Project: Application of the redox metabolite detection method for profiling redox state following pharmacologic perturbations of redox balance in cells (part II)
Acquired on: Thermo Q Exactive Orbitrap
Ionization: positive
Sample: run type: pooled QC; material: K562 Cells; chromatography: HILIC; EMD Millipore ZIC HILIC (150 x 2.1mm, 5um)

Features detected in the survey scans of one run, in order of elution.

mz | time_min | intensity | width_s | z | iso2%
195.122 | 8.97 | 2.0e5 | 11 | - | -
163.133 | 8.97 | 1.8e5 | 11 | - | -
82.052 | 8.97 | 1.6e5 | 9 | - | -
170.092 | 9.01 | 8.5e5 | 26 | - | -
157.074 | 9.01 | 8.5e5 | 13 | - | -
213.098 | 9.01 | 8.1e5 | 19 | - | -
234.076 | 9.01 | 7.8e5 | 11 | - | -
145.049 | 9.01 | 7.1e5 | 19 | - | -
158.165 | 9.01 | 5.7e5 | 21 | - | -
244.165 | 9.01 | 5.2e5 | 17 | - | -
214.032 | 9.01 | 5.1e5 | 9 | - | -
950.708 | 9.01 | 4.7e5 | 9 | - | -
118.079 | 9.01 | 4.6e5 | 13 | - | -
163.060 | 9.01 | 4.1e5 | 17 | - | -
79.021 | 9.01 | 3.1e5 | 19 | - | -
386.145 | 9.01 | 2.8e5 | 9 | - | -
208.045 | 9.01 | 1.9e5 | 9 | - | -
502.136 | 9.04 | 1.1e6 | 9 | - | -
235.633 | 9.04 | 8.8e5 | 15 | - | -
950.819 | 9.04 | 8.4e5 | 11 | - | -
377.202 | 9.04 | 4.6e5 | 9 | - | -
248.034 | 9.04 | 4.1e5 | 11 | - | -
102.128 | 9.04 | 3.4e5 | 43 | - | -
277.198 | 9.04 | 3.0e5 | 21 | - | -
331.001 | 9.04 | 2.8e5 | 13 | - | -
124.024 | 9.04 | 2.7e5 | 13 | - | -
427.159 | 9.04 | 2.7e5 | 9 | - | -
144.065 | 9.04 | 2.4e5 | 11 | - | -
215.222 | 9.04 | 1.9e5 | 9 | - | -
308.069 | 9.04 | 8.0e4 | 6 | - | -
686.096 | 9.08 | 1.1e6 | 13 | - | -
127.039 | 9.08 | 4.2e5 | 17 | - | -
130.041 | 9.08 | 2.4e5 | 9 | - | -
279.158 | 9.08 | 2.0e5 | 9 | - | -
89.107 | 9.08 | 2.0e5 | 11 | - | -
73.789 | 9.11 | 7.6e5 | 15 | - | -
151.047 | 9.11 | 6.7e5 | 11 | - | -
272.171 | 9.11 | 3.3e5 | 15 | - | -
470.260 | 9.11 | 3.2e5 | 11 | - | -
73.901 | 9.11 | 2.8e5 | 11 | - | -
194.084 | 9.11 | 2.6e5 | 13 | - | -
289.030 | 9.11 | 2.1e5 | 9 | - | -
279.101 | 9.11 | 2.1e5 | 9 | - | -
171.076 | 9.15 | 9.6e5 | 19 | - | -
152.047 | 9.15 | 5.1e5 | 41 | - | -
524.057 | 9.15 | 4.9e5 | 15 | - | -
177.123 | 9.15 | 4.9e5 | 11 | - | -
92.016 | 9.15 | 4.7e5 | 15 | - | -
428.035 | 9.15 | 4.4e5 | 11 | - | -
358.163 | 9.15 | 4.3e5 | 11 | - | -
214.090 | 9.15 | 3.8e5 | 39 | - | -
152.031 | 9.15 | 2.6e5 | 11 | - | -
73.900 | 9.15 | 1.9e5 | 9 | - | -
147.029 | 9.18 | 1.0e6 | 11 | - | -
190.118 | 9.18 | 7.0e5 | 15 | - | -
293.145 | 9.18 | 6.9e5 | 9 | - | -
147.122 | 9.18 | 4.8e5 | 11 | - | -
914.141 | 9.18 | 4.2e5 | 6 | - | -
199.180 | 9.18 | 3.8e5 | 45 | - | -
112.023 | 9.18 | 2.9e5 | 13 | - | -
147.321 | 9.18 | 2.2e5 | 13 | - | -
85.048 | 9.22 | 9.5e5 | 17 | - | -
458.100 | 9.22 | 5.1e5 | 21 | - | -
130.059 | 9.22 | 5.1e5 | 17 | - | -
112.039 | 9.22 | 4.2e5 | 13 | - | -
583.114 | 9.22 | 3.0e5 | 17 | - | -
146.833 | 9.22 | 1.9e5 | 15 | - | -
147.066 | 9.26 | 8.4e5 | 13 | - | -
147.124 | 9.26 | 8.3e5 | 15 | - | -
147.068 | 9.26 | 8.1e5 | 21 | - | -
130.090 | 9.26 | 6.2e5 | 15 | - | -
147.065 | 9.26 | 6.1e5 | 9 | - | -
102.074 | 9.26 | 3.8e5 | 13 | - | -
167.048 | 9.26 | 3.2e5 | 11 | - | -
833.142 | 9.26 | 3.0e5 | 15 | - | -
108.011 | 9.29 | 9.5e5 | 15 | - | -
376.051 | 9.29 | 8.9e5 | 13 | - | -
258.075 | 9.29 | 8.9e5 | 11 | - | -
143.048 | 9.29 | 4.6e5 | 13 | - | -
883.144 | 9.29 | 3.7e5 | 9 | - | -
127.019 | 9.29 | 3.0e5 | 17 | - | -
133.067 | 9.29 | 2.8e5 | 13 | - | -
130.034 | 9.29 | 2.8e5 | 11 | - | -
876.106 | 9.29 | 2.2e5 | 11 | - | -
633.118 | 9.33 | 8.8e5 | 9 | - | -
127.021 | 9.33 | 8.6e5 | 13 | - | -
758.131 | 9.33 | 6.8e5 | 11 | - | -
126.026 | 9.33 | 5.4e5 | 9 | - | -
751.093 | 9.33 | 4.6e5 | 11 | - | -
383.089 | 9.33 | 3.4e5 | 11 | - | -
503.061 | 9.33 | 2.8e5 | 13 | - | -
301.186 | 9.33 | 1.2e5 | 9 | - | -
74.024 | 9.36 | 1.1e6 | 13 | - | -
134.058 | 9.36 | 9.9e5 | 13 | - | -
626.079 | 9.36 | 9.0e5 | 13 | - | -
133.055 | 9.36 | 8.6e5 | 11 | - | -
133.066 | 9.36 | 7.5e5 | 11 | - | -
323.144 | 9.36 | 4.0e5 | 13 | - | -
133.069 | 9.36 | 2.2e5 | 15 | - | -
133.019 | 9.36 | 2.0e5 | 11 | - | -
133.056 | 9.40 | 7.1e5 | 9 | - | -
266.086 | 9.40 | 6.7e5 | 11 | - | -
72.044 | 9.40 | 6.5e5 | 11 | - | -
159.029 | 9.40 | 5.4e5 | 17 | - | -
113.023 | 9.40 | 5.4e5 | 17 | - | -
156.073 | 9.40 | 3.0e5 | 9 | - | -
301.113 | 9.40 | 2.8e5 | 11 | - | -
115.039 | 9.40 | 2.8e5 | 11 | - | -
176.103 | 9.40 | 2.6e5 | 9 | - | -
144.982 | 9.40 | 2.6e5 | 17 | - | -
361.171 | 9.40 | 2.2e5 | 13 | - | -
79.021 | 9.40 | 2.2e5 | 19 | - | -
133.101 | 9.40 | 2.2e5 | 11 | - | -
368.081 | 9.40 | 2.2e5 | 13 | - | -
91.052 | 9.40 | 2.2e5 | 9 | - | -
130.022 | 9.40 | 2.1e5 | 13 | - | -
356.278 | 9.40 | 1.9e5 | 15 | - | -
493.109 | 9.40 | 1.9e5 | 9 | - | -
204.134 | 9.40 | 1.8e5 | 11 | - | -
70.029 | 9.40 | 1.8e5 | 9 | - | -
199.169 | 9.40 | 1.7e5 | 13 | - | -
331.061 | 9.40 | 1.7e5 | 11 | - | -
351.055 | 9.40 | 1.6e5 | 9 | - | -
134.044 | 9.40 | 1.3e5 | 9 | - | -
191.066 | 9.40 | 1.1e5 | 11 | - | -
190.071 | 9.43 | 8.7e5 | 13 | - | -
567.049 | 9.43 | 7.1e5 | 17 | - | -
273.018 | 9.43 | 6.5e5 | 17 | - | -
387.035 | 9.43 | 5.2e5 | 13 | - | -
391.017 | 9.43 | 4.6e5 | 19 | - | -
449.037 | 9.43 | 4.1e5 | 11 | - | -
111.007 | 9.43 | 3.5e5 | 17 | - | -
868.365 | 9.43 | 3.3e5 | 11 | 2 | -
398.020 | 9.43 | 2.8e5 | 11 | - | -
144.065 | 9.43 | 2.2e5 | 11 | - | -
324.022 | 9.43 | 2.2e5 | 15 | - | -
378.083 | 9.43 | 2.1e5 | 17 | - | -
525.043 | 9.43 | 2.0e5 | 11 | - | -
158.081 | 9.43 | 1.9e5 | 13 | - | -
270.053 | 9.43 | 1.7e5 | 11 | - | -
465.014 | 9.43 | 1.7e5 | 11 | - | -
395.024 | 9.43 | 1.7e5 | 9 | - | -
175.119 | 9.43 | 1.5e5 | 11 | - | -
154.044 | 9.43 | 1.5e5 | 11 | - | -
146.980 | 9.43 | 1.1e5 | 11 | - | -
245.113 | 9.43 | 1.1e5 | 11 | - | -
204.043 | 9.47 | 8.9e5 | 19 | - | -
551.072 | 9.47 | 8.1e5 | 15 | 1 | -
281.061 | 9.47 | 5.4e5 | 24 | 1 | -
375.052 | 9.47 | 5.4e5 | 9 | - | -
361.056 | 9.47 | 4.8e5 | 15 | - | -
500.055 | 9.47 | 4.7e5 | 17 | - | -
516.032 | 9.47 | 3.4e5 | 13 | - | -
284.028 | 9.47 | 3.1e5 | 9 | - | -
210.087 | 9.47 | 3.0e5 | 11 | - | -
372.044 | 9.47 | 2.6e5 | 9 | - | -
231.097 | 9.47 | 2.4e5 | 13 | - | -
101.060 | 9.47 | 2.3e5 | 13 | - | -
371.100 | 9.47 | 2.2e5 | 13 | - | -
161.096 | 9.47 | 2.0e5 | 11 | - | -
100.076 | 9.47 | 1.9e5 | 13 | - | -
263.087 | 9.47 | 1.8e5 | 11 | - | -
506.071 | 9.47 | 1.4e5 | 9 | - | -
340.000 | 9.47 | 1.3e5 | 9 | - | -
83.270 | 9.47 | 1.2e5 | 11 | - | -
128.071 | 9.47 | 9.7e4 | 9 | - | -
162.076 | 9.50 | 6.6e5 | 15 | - | -
263.073 | 9.50 | 5.5e5 | 9 | - | -
267.097 | 9.50 | 4.1e5 | 11 | - | -
391.192 | 9.50 | 3.6e5 | 11 | - | -
383.038 | 9.50 | 3.2e5 | 9 | - | -
365.105 | 9.50 | 3.1e5 | 11 | - | -
232.042 | 9.50 | 3.0e5 | 11 | - | -
219.097 | 9.50 | 2.8e5 | 9 | - | -
274.103 | 9.50 | 2.8e5 | 11 | - | -
180.086 | 9.50 | 2.7e5 | 13 | - | -
234.077 | 9.50 | 2.3e5 | 11 | - | -
172.116 | 9.50 | 2.1e5 | 11 | - | -
111.074 | 9.50 | 2.1e5 | 11 | - | -
97.028 | 9.50 | 2.1e5 | 13 | - | -
420.318 | 9.50 | 1.9e5 | 15 | - | -
120.044 | 9.50 | 1.6e5 | 9 | - | -
240.035 | 9.50 | 1.6e5 | 11 | - | -
316.059 | 9.50 | 1.4e5 | 9 | - | -
333.246 | 9.50 | 1.1e5 | 9 | - | -
306.075 | 9.50 | 9.4e4 | 11 | - | -
304.247 | 9.50 | 9.0e4 | 9 | - | -
136.061 | 9.54 | 1.1e6 | 17 | - | -
333.176 | 9.54 | 7.9e5 | 13 | - | -
190.107 | 9.54 | 4.1e5 | 26 | - | -
371.041 | 9.54 | 4.0e5 | 11 | - | -
277.198 | 9.54 | 2.8e5 | 17 | - | -
177.127 | 9.54 | 2.4e5 | 28 | - | -
88.076 | 9.54 | 2.0e5 | 19 | - | -
227.102 | 9.54 | 1.7e5 | 13 | - | -
256.012 | 9.54 | 1.7e5 | 13 | - | -
308.097 | 9.54 | 5.8e4 | 4 | - | -
252.107 | 9.58 | 8.1e5 | 6 | - | -
114.091 | 9.58 | 4.8e5 | 47 | - | -
384.114 | 9.58 | 4.3e5 | 9 | - | -
338.341 | 9.58 | 3.1e5 | 17 | - | -
339.263 | 9.58 | 1.8e5 | 9 | - | -
119.085 | 9.58 | 1.4e5 | 9 | - | -
158.165 | 9.61 | 2.5e5 | 15 | - | -
242.076 | 9.65 | 1.1e6 | 15 | - | -
112.112 | 9.65 | 3.8e5 | 26 | - | -
733.269 | 9.68 | 1.1e6 | 11 | - | -
71.073 | 9.68 | 5.6e5 | 13 | - | -
80.973 | 9.68 | 4.7e5 | 15 | - | -
91.784 | 9.68 | 4.5e5 | 15 | - | -
184.416 | 9.72 | 6.6e5 | 13 | - | -
149.057 | 9.72 | 5.4e5 | 11 | - | -
166.062 | 9.72 | 5.2e5 | 19 | - | -
170.096 | 9.72 | 4.7e5 | 133 | - | -
572.185 | 9.76 | 1.1e6 | 11 | - | -
469.656 | 9.76 | 7.0e5 | 11 | - | -
154.074 | 9.76 | 6.1e5 | 9 | - | -
147.168 | 9.76 | 5.2e5 | 36 | - | -
335.090 | 9.83 | 2.6e5 | 13 | - | -
129.138 | 9.86 | 6.3e5 | 19 | - | -
82.014 | 9.86 | 1.6e5 | 48 | - | -
505.029 | 9.90 | 8.9e5 | 11 | - | -
837.144 | 9.90 | 4.1e5 | 9 | - | -
76.459 | 9.90 | 3.9e5 | 11 | - | -
76.457 | 9.90 | 2.8e5 | 13 | - | -
170.057 | 9.90 | 2.5e5 | 32 | - | -
274.068 | 9.93 | 4.8e5 | 11 | - | -
74.023 | 9.93 | 4.4e5 | 13 | - | -
760.582 | 9.93 | 3.3e5 | 32 | 1 | -
279.685 | 9.93 | 2.2e5 | 9 | - | -
139.055 | 9.93 | 2.1e5 | 9 | - | -
378.068 | 9.93 | 1.9e5 | 11 | - | -
126.266 | 9.93 | 1.9e5 | 13 | - | -
376.026 | 9.97 | 6.2e5 | 15 | - | -
110.071 | 9.97 | 5.0e5 | 15 | - | -
272.999 | 9.97 | 2.6e5 | 15 | - | -
170.092 | 9.97 | 2.5e5 | 45 | - | -
430.037 | 9.97 | 2.3e5 | 13 | - | -
264.047 | 9.97 | 2.0e5 | 28 | - | -
79.021 | 9.97 | 1.9e5 | 89 | - | -
71.572 | 9.97 | 1.0e5 | 9 | - | -
475.094 | 10.00 | 1.9e5 | 19 | - | -
277.150 | 10.00 | 1.9e5 | 11 | - | -
174.039 | 10.00 | 1.1e5 | 9 | - | -
448.047 | 10.04 | 1.1e6 | 13 | - | -
114.066 | 10.04 | 1.0e6 | 15 | - | -
522.135 | 10.04 | 8.0e5 | 11 | - | -
310.112 | 10.04 | 6.5e5 | 13 | - | -
116.070 | 10.04 | 4.3e5 | 32 | - | -
420.331 | 10.04 | 4.1e5 | 346 | - | -
716.153 | 10.04 | 2.8e5 | 13 | - | -
420.318 | 10.04 | 2.0e5 | 462 | - | -
91.771 | 10.04 | 8.3e4 | 13 | - | -
639.071 | 10.08 | 5.2e5 | 11 | - | -
927.138 | 10.08 | 4.3e5 | 9 | - | -
275.052 | 10.08 | 3.2e5 | 11 | - | -
450.005 | 10.08 | 2.6e5 | 13 | - | -
544.121 | 10.08 | 2.0e5 | 13 | - | -
431.072 | 10.08 | 1.9e5 | 9 | - | -
315.142 | 10.08 | 1.3e5 | 11 | - | -
216.014 | 10.11 | 8.5e5 | 19 | - | -
606.144 | 10.11 | 5.2e5 | 11 | - | -
343.111 | 10.11 | 4.8e5 | 9 | - | -
275.038 | 10.11 | 3.5e5 | 13 | - | -
377.098 | 10.11 | 2.4e5 | 13 | - | -
428.178 | 10.11 | 2.1e5 | 15 | - | -
867.129 | 10.11 | 2.1e5 | 9 | - | -
212.124 | 10.11 | 1.8e5 | 9 | - | -
491.032 | 10.11 | 1.5e5 | 11 | - | -
213.040 | 10.15 | 1.1e6 | 13 | - | -
445.060 | 10.15 | 8.5e5 | 15 | - | -
234.024 | 10.15 | 7.8e5 | 15 | - | -
194.032 | 10.15 | 5.5e5 | 11 | - | -
845.147 | 10.15 | 5.5e5 | 9 | - | -
195.016 | 10.15 | 5.0e5 | 11 | - | -
656.096 | 10.15 | 4.7e5 | 13 | - | -
325.101 | 10.15 | 4.1e5 | 13 | - | -
300.083 | 10.15 | 3.9e5 | 13 | - | -
290.020 | 10.15 | 3.3e5 | 11 | - | -
325.042 | 10.15 | 3.3e5 | 13 | - | -
257.041 | 10.15 | 3.1e5 | 17 | - | -
405.067 | 10.15 | 2.8e5 | 9 | - | -
184.044 | 10.15 | 2.7e5 | 6 | - | -
315.058 | 10.15 | 2.7e5 | 11 | - | -
112.050 | 10.15 | 2.5e5 | 19 | - | -
88.076 | 10.15 | 2.1e5 | 124 | - | -
292.102 | 10.15 | 2.1e5 | 22 | - | -
757.087 | 10.15 | 2.1e5 | 13 | - | -
291.016 | 10.15 | 1.7e5 | 9 | - | -
456.148 | 10.15 | 1.7e5 | 9 | - | -
123.979 | 10.15 | 1.6e5 | 11 | - | -
184.415 | 10.15 | 1.6e5 | 11 | - | -
122.995 | 10.15 | 1.6e5 | 11 | - | -
119.085 | 10.15 | 1.5e5 | 421 | - | -
572.066 | 10.15 | 1.5e5 | 13 | - | -
296.063 | 10.15 | 1.4e5 | 9 | - | -
483.045 | 10.15 | 1.1e5 | 9 | - | -
405.008 | 10.18 | 8.0e5 | 15 | 1 | -
616.043 | 10.18 | 6.5e5 | 13 | - | -
166.071 | 10.18 | 6.3e5 | 24 | - | -
205.081 | 10.18 | 6.0e5 | 11 | - | -
422.035 | 10.18 | 5.5e5 | 15 | - | -
415.122 | 10.18 | 3.9e5 | 11 | - | -
625.114 | 10.18 | 3.1e5 | 15 | - | -
367.077 | 10.18 | 1.9e5 | 13 | - | -
97.991 | 10.18 | 1.8e5 | 45 | - | -
417.090 | 10.18 | 1.8e5 | 24 | - | -
826.187 | 10.18 | 1.5e5 | 9 | - | -
256.094 | 10.18 | 1.5e5 | 22 | - | -
391.283 | 10.18 | 1.1e5 | 152 | - | -
610.182 | 10.18 | 9.8e4 | 9 | - | -
163.075 | 10.18 | 7.7e4 | 37 | - | -
615.153 | 10.22 | 1.1e6 | 13 | 1 | -
324.058 | 10.22 | 9.5e5 | 15 | 1 | -
144.065 | 10.22 | 5.7e5 | 17 | - | -
239.031 | 10.22 | 5.6e5 | 15 | - | -
841.103 | 10.22 | 4.3e5 | 11 | - | -
168.065 | 10.22 | 3.3e5 | 15 | - | -
274.091 | 10.22 | 2.0e5 | 13 | - | -
90.091 | 10.22 | 1.8e5 | 26 | - | -
184.095 | 10.22 | 1.5e5 | 13 | - | -
175.082 | 10.22 | 1.3e5 | 13 | - | -
664.115 | 10.22 | 1.1e5 | 28 | - | -
282.221 | 10.22 | 7.6e4 | 48 | - | -
630.070 | 10.26 | 1.1e6 | 15 | 1 | -
171.005 | 10.26 | 3.0e5 | 13 | - | -
404.022 | 10.26 | 2.6e5 | 9 | - | -
791.152 | 10.26 | 2.2e5 | 19 | - | -
126.055 | 10.26 | 2.1e5 | 15 | - | -
105.104 | 10.26 | 1.9e5 | 17 | - | -
191.164 | 10.26 | 1.7e5 | 532 | - | -
123.044 | 10.26 | 1.4e5 | 15 | - | -
239.148 | 10.26 | 1.4e5 | 150 | - | -
537.165 | 10.26 | 1.1e5 | 144 | - | -
250.092 | 10.26 | 9.5e4 | 35 | - | -
388.180 | 10.26 | 8.9e4 | 9 | - | -
124.040 | 10.26 | 5.3e4 | 9 | - | -
360.149 | 10.29 | 5.2e5 | 19 | - | -
260.052 | 10.29 | 3.7e5 | 11 | - | -
191.066 | 10.29 | 2.3e5 | 20 | - | -
868.136 | 10.29 | 2.3e5 | 15 | - | -
262.038 | 10.29 | 2.2e5 | 13 | - | -
263.049 | 10.29 | 2.1e5 | 24 | - | -
176.066 | 10.29 | 1.7e5 | 9 | - | -
863.082 | 10.29 | 1.0e5 | 11 | - | -
297.034 | 10.29 | 9.7e4 | 11 | - | -
192.987 | 10.29 | 8.5e4 | 9 | - | -
637.135 | 10.29 | 8.3e4 | 11 | - | -
788.613 | 10.29 | 8.1e4 | 13 | - | -
376.053 | 10.29 | 7.8e4 | 9 | - | -
129.066 | 10.29 | 7.8e4 | 35 | - | -
264.054 | 10.29 | 7.6e4 | 15 | - | -
372.101 | 10.29 | 6.5e4 | 9 | - | -
158.154 | 10.33 | 2.1e5 | 524 | - | -
652.051 | 10.33 | 2.0e5 | 15 | - | -
250.999 | 10.33 | 1.5e5 | 174 | - | -
132.102 | 10.33 | 1.3e5 | 113 | - | -
247.047 | 10.33 | 1.0e5 | 19 | - | -
104.078 | 10.33 | 8.5e4 | 13 | - | -
318.129 | 10.33 | 7.7e4 | 17 | - | -
144.048 | 10.36 | 9.5e5 | 15 | - | -
255.064 | 10.36 | 5.5e5 | 11 | - | -
158.165 | 10.36 | 4.5e5 | 45 | - | -
400.147 | 10.36 | 3.4e5 | 20 | - | -
365.105 | 10.36 | 2.8e5 | 15 | - | -
313.143 | 10.36 | 1.4e5 | 545 | - | -
130.142 | 10.36 | 7.9e4 | 11 | - | -
220.117 | 10.36 | 5.2e4 | 11 | - | -
165.088 | 10.40 | 2.7e5 | 22 | - | -
72.081 | 10.40 | 1.2e5 | 22 | - | -
204.134 | 10.40 | 1.1e5 | 9 | - | -
347.166 | 10.40 | 9.6e4 | 9 | - | -
235.056 | 10.40 | 8.4e4 | 13 | - | -
431.383 | 10.40 | 8.1e4 | 35 | - | -
355.068 | 10.40 | 8.0e4 | 17 | - | -
262.150 | 10.40 | 6.9e4 | 9 | - | -
265.125 | 10.40 | 6.8e4 | 9 | - | -
398.069 | 10.40 | 5.7e4 | 9 | - | -
184.056 | 10.40 | 5.5e4 | 9 | - | -
241.031 | 10.44 | 6.4e5 | 13 | - | -
235.092 | 10.44 | 3.8e5 | 15 | - | -
349.054 | 10.44 | 3.0e5 | 15 | - | -
231.026 | 10.44 | 2.5e5 | 15 | - | -
450.018 | 10.44 | 1.1e5 | 26 | - | -
137.046 | 10.44 | 1.1e5 | 11 | - | -
233.042 | 10.44 | 9.4e4 | 13 | - | -
401.139 | 10.44 | 9.1e4 | 11 | - | -
297.084 | 10.44 | 8.3e4 | 13 | - | -
436.073 | 10.44 | 7.5e4 | 11 | - | -
258.662 | 10.44 | 7.4e4 | 13 | - | -
303.176 | 10.44 | 7.1e4 | 9 | - | -
248.052 | 10.44 | 6.6e4 | 17 | - | -
625.737 | 10.44 | 5.2e4 | 9 | - | -
144.048 | 10.47 | 1.1e6 | 9 | - | -
129.138 | 10.47 | 9.9e5 | 13 | - | -
232.140 | 10.47 | 3.9e5 | 11 | - | -
123.040 | 10.47 | 3.9e5 | 54 | - | -
234.076 | 10.47 | 3.6e5 | 17 | - | -
208.044 | 10.47 | 2.9e5 | 13 | - | -
112.112 | 10.47 | 2.5e5 | 15 | - | -
